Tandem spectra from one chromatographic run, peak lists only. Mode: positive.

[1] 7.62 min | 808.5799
strong (>30%): 184.0724
medium (5-30%): 146.9818 185.0760 601.5198 623.5035 624.4980 747.4991 748.4922 806.5699 808.5838

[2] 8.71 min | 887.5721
strong (>30%): 341.3064 627.5370 628.5380
medium (5-30%): 203.1779 342.3094 629.5430

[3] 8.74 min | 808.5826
strong (>30%): 184.0729
medium (5-30%): 146.9811 185.0769 623.5023 747.4925 748.4963 806.5654 808.5814
weak (<5%): 601.5190 624.5057

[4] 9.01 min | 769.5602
strong (>30%): 184.0738 629.5527
medium (5-30%): 146.9791 164.0088 195.0009 282.2793 308.2944 309.2934 332.3000 389.3047 597.4835 603.5335 604.5378 627.5278 628.5396 630.5563 631.5488 758.5684

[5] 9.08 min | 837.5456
strong (>30%): 184.0726 577.5202 578.5272
medium (5-30%): 146.9803 239.2381 262.0471 265.2563 575.4995 576.5027 579.5231 780.5479 834.6014
weak (<5%): 185.0763 721.4786

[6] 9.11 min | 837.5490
strong (>30%): 184.0729 577.5203 578.5229
medium (5-30%): 146.9796 185.0774 239.2377 575.5014 576.5046 579.5273 780.5536 781.5530
weak (<5%): 721.4838 834.6201

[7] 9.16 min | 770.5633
strong (>30%): 184.0738 195.0031 282.2791 629.5489 630.5499
medium (5-30%): 308.2930 309.2974 332.2958 341.3077 389.3061 575.5014 576.5088 597.4883 603.5400 604.5403 627.5386 628.5422 631.5549

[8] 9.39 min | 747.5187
strong (>30%): 184.0731 575.5036 576.5088 603.5350 604.5378
medium (5-30%): 185.0766 263.2375 337.2758 577.5143 605.5408
weak (<5%): 123.1141 239.2345

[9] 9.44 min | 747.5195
strong (>30%): 184.0727 575.5029 576.5078 603.5337
medium (5-30%): 263.2373 337.2739 577.5144 604.5397 605.5419
weak (<5%): 95.0859 239.2345 306.2808 313.2751

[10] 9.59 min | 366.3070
strong (>30%): 184.0730 264.2689
medium (5-30%): 124.9982 265.2717

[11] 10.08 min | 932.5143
strong (>30%): 305.9809 932.5097
medium (5-30%): 184.0720 303.9826 306.9809 307.2639 929.7391 930.7490
weak (<5%): 335.2176 630.2838

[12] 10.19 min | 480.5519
strong (>30%): 480.5496
weak (<5%): 478.3307

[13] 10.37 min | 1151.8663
strong (>30%): 184.0728 760.5867 782.5657 783.5731
medium (5-30%): 146.9813 185.0748 307.2661 599.5017 723.4926 724.4973 761.5865 762.5934 784.5779
weak (<5%): 756.5412

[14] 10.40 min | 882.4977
strong (>30%): 305.9796 882.4930
medium (5-30%): 283.0194 303.9805 306.9810 307.2650 603.5371 604.5355
weak (<5%): 184.0754 283.9986 284.9996 307.9841 578.5224

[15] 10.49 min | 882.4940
strong (>30%): 305.9796 882.4905
medium (5-30%): 283.0197 283.9977 303.9852 306.9817 577.5197 603.5346
weak (<5%): 307.9824 578.5247

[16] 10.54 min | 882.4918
strong (>30%): 305.9802 882.4901
medium (5-30%): 283.0182 283.9955 303.9835 306.9799 603.5385
weak (<5%): 307.9821

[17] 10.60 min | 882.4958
strong (>30%): 305.9794 453.3335 882.4943
medium (5-30%): 187.0360 283.0190 306.9805 454.3380 577.5156 603.5375
weak (<5%): 303.9838 307.2611 307.9814

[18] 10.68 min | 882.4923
strong (>30%): 305.9800 882.4963
medium (5-30%): 283.0194 306.9812 307.9848 603.5301
weak (<5%): 303.9824

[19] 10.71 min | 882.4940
strong (>30%): 305.9799 882.4918
medium (5-30%): 283.0198 283.9996 303.9822 306.9795 307.2637 307.9815
weak (<5%): 577.5191

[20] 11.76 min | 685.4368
strong (>30%): 685.4366
weak (<5%): 496.2661

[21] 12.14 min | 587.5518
strong (>30%): 587.5503

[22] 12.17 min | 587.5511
strong (>30%): 587.5483
weak (<5%): 585.3991

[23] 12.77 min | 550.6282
strong (>30%): 550.6281
weak (<5%): 115.9630

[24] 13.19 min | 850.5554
strong (>30%): 782.5673 783.5724
medium (5-30%): 146.9799 184.0743 305.9814 478.3360 504.3430 575.5037 577.5265 578.5243 599.5031 600.5004 723.4924 724.4962 784.5735
weak (<5%): 293.9766 467.2491

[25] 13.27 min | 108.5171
strong (>30%): 72.9383 90.9472 97.0083 99.9474
medium (5-30%): 57.9375 87.0034 88.0045 96.0122 97.9530 100.9459 101.9483 102.9563 106.0152

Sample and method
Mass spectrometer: maXis
Run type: blank
Method: no injection blank
Dataset: GFOP - Food - Plate15 grain
